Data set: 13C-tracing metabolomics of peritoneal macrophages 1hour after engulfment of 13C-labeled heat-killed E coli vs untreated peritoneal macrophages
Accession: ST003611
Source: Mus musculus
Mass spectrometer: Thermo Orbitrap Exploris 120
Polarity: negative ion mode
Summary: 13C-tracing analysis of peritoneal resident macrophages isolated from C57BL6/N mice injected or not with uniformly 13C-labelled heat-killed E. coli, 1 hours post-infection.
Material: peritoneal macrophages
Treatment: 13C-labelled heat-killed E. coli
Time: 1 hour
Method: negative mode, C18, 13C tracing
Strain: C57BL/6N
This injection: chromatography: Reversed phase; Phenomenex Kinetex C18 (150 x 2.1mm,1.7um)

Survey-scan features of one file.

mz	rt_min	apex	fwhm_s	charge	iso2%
478.229	1.84	1.1e5	1	-	-
253.108	1.84	1.0e6	3	1	-
297.135	1.84	8.3e5	6	1	-
401.182	1.84	8.0e5	10	1	-
363.202	1.84	6.1e5	4	1	-
503.286	1.84	3.7e5	2	-	-
225.077	1.84	3.3e5	5	-	-
189.150	1.84	2.7e5	2	-	-
489.271	1.84	2.5e5	7	-	-
436.183	1.84	1.8e5	5	-	-
421.208	1.84	1.6e5	9	-	-
446.211	1.84	1.4e5	5	-	-
135.045	1.84	1.4e5	3	-	-
435.224	1.84	1.4e5	7	-	-
432.151	1.84	9.9e4	2	-	-
341.161	1.85	6.1e5	8	-	-
151.076	1.85	3.0e5	4	-	-
235.098	1.85	2.6e5	3	-	-
388.169	1.85	2.0e5	6	-	-
559.276	1.85	1.9e5	3	-	-
113.024	1.85	1.7e5	9	-	-
379.197	1.85	1.6e5	4	-	-
421.164	1.85	1.5e5	2	-	-
465.190	1.85	1.3e5	3	-	-
505.266	1.85	1.2e5	5	-	-
237.113	1.85	1.1e5	2	-	-
203.129	1.85	1.1e5	2	-	-
299.113	1.85	5.7e5	7	1	-
320.190	1.85	4.1e5	1	-	-
339.145	1.85	3.8e5	7	-	-
209.118	1.85	2.6e5	3	-	-
293.143	1.85	2.5e5	1	-	-
245.176	1.85	2.3e5	6	-	-
182.989	1.85	2.2e5	6	-	-
286.138	1.85	1.8e5	8	-	-
491.286	1.85	1.6e5	3	-	-
127.076	1.85	1.2e5	2	-	-
287.150	1.86	1.0e6	4	1	-
99.045	1.86	8.9e5	9	-	-
327.145	1.86	8.0e5	6	1	-
